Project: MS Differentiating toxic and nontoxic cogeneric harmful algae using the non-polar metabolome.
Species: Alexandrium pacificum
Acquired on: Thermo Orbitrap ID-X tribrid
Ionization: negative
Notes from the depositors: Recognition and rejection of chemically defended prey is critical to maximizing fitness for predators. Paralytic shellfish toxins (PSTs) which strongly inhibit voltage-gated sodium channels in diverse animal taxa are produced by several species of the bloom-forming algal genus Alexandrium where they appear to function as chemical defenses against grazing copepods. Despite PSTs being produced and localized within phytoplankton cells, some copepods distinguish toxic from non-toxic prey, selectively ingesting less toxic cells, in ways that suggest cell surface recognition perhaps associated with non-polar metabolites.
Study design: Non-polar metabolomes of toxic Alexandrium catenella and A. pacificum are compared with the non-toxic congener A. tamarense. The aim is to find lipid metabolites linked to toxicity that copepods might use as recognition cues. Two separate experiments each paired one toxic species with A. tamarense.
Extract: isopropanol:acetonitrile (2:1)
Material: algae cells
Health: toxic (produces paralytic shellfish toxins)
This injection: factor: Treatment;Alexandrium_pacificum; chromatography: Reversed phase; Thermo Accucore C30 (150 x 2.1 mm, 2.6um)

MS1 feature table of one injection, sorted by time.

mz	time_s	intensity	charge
695.381	133	1.4e5	-
733.537	133	1.3e5	-
423.348	133	7.2e5	1
170.833	133	6.4e5	-
803.426	133	4.9e5	1
172.830	133	3.7e5	-
708.887	133	3.3e5	2
594.349	133	2.6e5	-
563.343	133	2.3e5	-
667.403	133	2.1e5	-
494.394	133	2.0e5	-
777.456	133	1.7e5	-
533.316	133	1.4e5	-
657.404	133	1.1e5	-
168.836	134	4.3e5	-
748.431	134	3.9e5	-
404.302	134	3.6e5	-
711.231	134	2.9e5	1
383.259	134	2.3e5	-
1756.114	134	2.2e5	-
1710.107	134	2.2e5	1
460.257	134	2.1e5	-
1432.811	134	2.0e5	1
339.233	134	1.5e5	-
323.013	134	1.5e5	-
907.510	134	4.6e5	1
816.512	134	4.1e5	1
1757.119	134	3.9e5	1
552.332	134	3.7e5	-
365.236	134	3.6e5	-
394.273	134	2.1e5	-
1415.784	134	2.0e5	-
718.379	134	1.9e5	-
429.265	134	1.8e5	-
818.543	134	1.8e5	-
378.143	134	1.5e5	-
782.439	134	1.5e5	-
653.372	134	1.4e5	-
833.425	134	1.4e5	-
775.440	134	1.3e5	-
625.341	134	1.2e5	-
355.285	135	6.8e5	1
757.435	135	3.0e5	-
277.218	135	2.4e5	-
724.464	135	2.2e5	-
655.478	135	2.1e5	-
709.490	135	2.0e5	-
396.117	135	1.9e5	-
915.514	135	1.8e5	-
926.600	135	1.8e5	1
443.302	135	1.6e5	-
683.521	135	1.6e5	-
638.472	135	1.6e5	-
652.487	135	1.5e5	-
725.429	135	1.3e5	-
567.299	135	1.2e5	-
226.995	135	1.1e5	-
825.444	136	4.4e5	1
482.349	136	3.0e5	1
1033.538	136	3.0e5	1
897.570	136	2.5e5	1
641.406	136	2.5e5	1
913.938	136	1.9e5	-
598.440	136	1.4e5	-
498.344	136	1.1e5	-
720.490	136	6.7e5	1
723.417	136	3.8e5	1
882.574	136	3.6e5	1
1025.489	136	2.4e5	1
684.388	136	2.0e5	1
423.007	136	1.6e5	-
819.469	136	1.2e5	-
625.395	136	1.2e5	-
511.329	136	1.2e5	-
325.275	136	1.2e5	-
667.409	137	7.2e5	2
384.312	137	5.3e5	1
498.306	137	4.3e5	-
1335.828	137	3.7e5	1
751.443	137	3.6e5	-
713.389	137	1.9e5	-
785.461	137	1.8e5	-
1011.554	137	1.6e5	-
874.507	137	1.4e5	-
726.480	137	1.3e5	-
192.989	137	1.2e5	-
426.367	137	1.2e5	-
299.099	137	2.8e5	-
672.388	137	2.4e5	-
447.308	137	2.1e5	-
702.480	137	2.0e5	-
799.465	137	1.9e5	-
405.017	137	1.5e5	-
480.378	137	1.5e5	-
547.332	137	1.5e5	-
755.383	137	1.4e5	-
797.449	137	1.4e5	-
770.457	137	1.3e5	-
343.285	138	6.9e5	1
596.380	138	5.4e5	1
597.437	138	3.6e5	-
710.358	138	2.5e5	-
835.441	138	2.0e5	-
409.263	138	1.8e5	-
1365.976	138	1.8e5	-
771.469	138	1.7e5	-
1089.497	138	1.4e5	-
291.008	138	1.4e5	-
816.527	138	1.3e5	-
553.389	138	1.2e5	-
241.011	138	1.2e5	-
1103.541	138	1.1e5	-
541.412	138	4.2e5	1
761.461	138	3.8e5	-
989.549	138	3.5e5	1
471.333	138	3.3e5	-
379.234	138	3.1e5	-
555.426	138	2.8e5	-
729.491	138	2.7e5	-
524.360	138	2.5e5	-
586.351	138	2.2e5	-
1465.970	138	2.1e5	-
593.346	138	2.1e5	-
438.367	138	2.0e5	-
752.446	138	1.8e5	-
737.521	138	1.6e5	-
789.493	138	1.6e5	-
627.484	138	1.5e5	-
446.132	138	1.5e5	-
913.457	138	1.5e5	-
899.412	138	1.4e5	-
599.453	138	1.4e5	-
635.452	138	1.2e5	-
447.297	139	6.2e5	1
455.375	139	5.6e5	-
449.364	139	4.4e5	1
643.421	139	3.9e5	-
231.932	139	3.9e5	-
887.483	139	3.1e5	1
519.370	139	2.6e5	-
467.350	139	2.6e5	-
449.312	139	2.3e5	-
664.383	139	2.2e5	-
897.533	139	2.1e5	-
437.258	139	1.9e5	-
512.360	139	1.7e5	-
539.469	139	1.7e5	-
767.462	139	1.6e5	-
328.127	139	1.5e5	-
655.388	139	1.4e5	-
1025.525	139	1.2e5	-
962.932	139	6.2e5	-
877.499	139	4.9e5	1
895.554	139	4.5e5	1
644.425	139	2.7e5	-
396.320	139	2.3e5	-
591.356	139	2.2e5	-
502.376	139	1.8e5	-
630.384	139	1.8e5	-
502.331	139	1.7e5	-
667.515	139	1.4e5	-
882.538	139	1.3e5	-
767.532	139	1.2e5	-
717.378	139	1.2e5	-
345.104	139	1.2e5	-
905.531	139	1.1e5	-
718.475	139	1.1e5	-
890.564	140	3.5e5	1
567.088	140	3.4e5	-
777.446	140	3.0e5	-
411.359	140	3.0e5	-
421.309	140	2.2e5	-
961.532	141	3.3e5	-
168.836	141	3.1e5	-
847.486	141	2.5e5	1
931.471	141	2.2e5	-
539.306	141	1.9e5	-
927.543	141	1.7e5	-
619.361	141	1.7e5	-
441.386	141	1.4e5	-
1665.959	141	1.4e5	-
383.353	141	2.8e5	-
172.830	141	2.1e5	-
613.468	141	1.2e5	-
1038.569	142	3.2e5	-
415.307	142	2.6e5	-
377.268	142	6.4e5	-
170.833	142	3.7e5	-
793.442	142	2.6e5	-
915.576	142	2.0e5	-
861.420	142	1.9e5	-
707.546	142	1.8e5	-
497.349	143	5.0e5	-
682.349	143	3.1e5	-
892.580	143	2.8e5	-
681.494	143	2.8e5	-
777.458	143	2.6e5	-
905.494	143	2.6e5	-
160.974	143	2.1e5	-
714.443	143	2.0e5	-
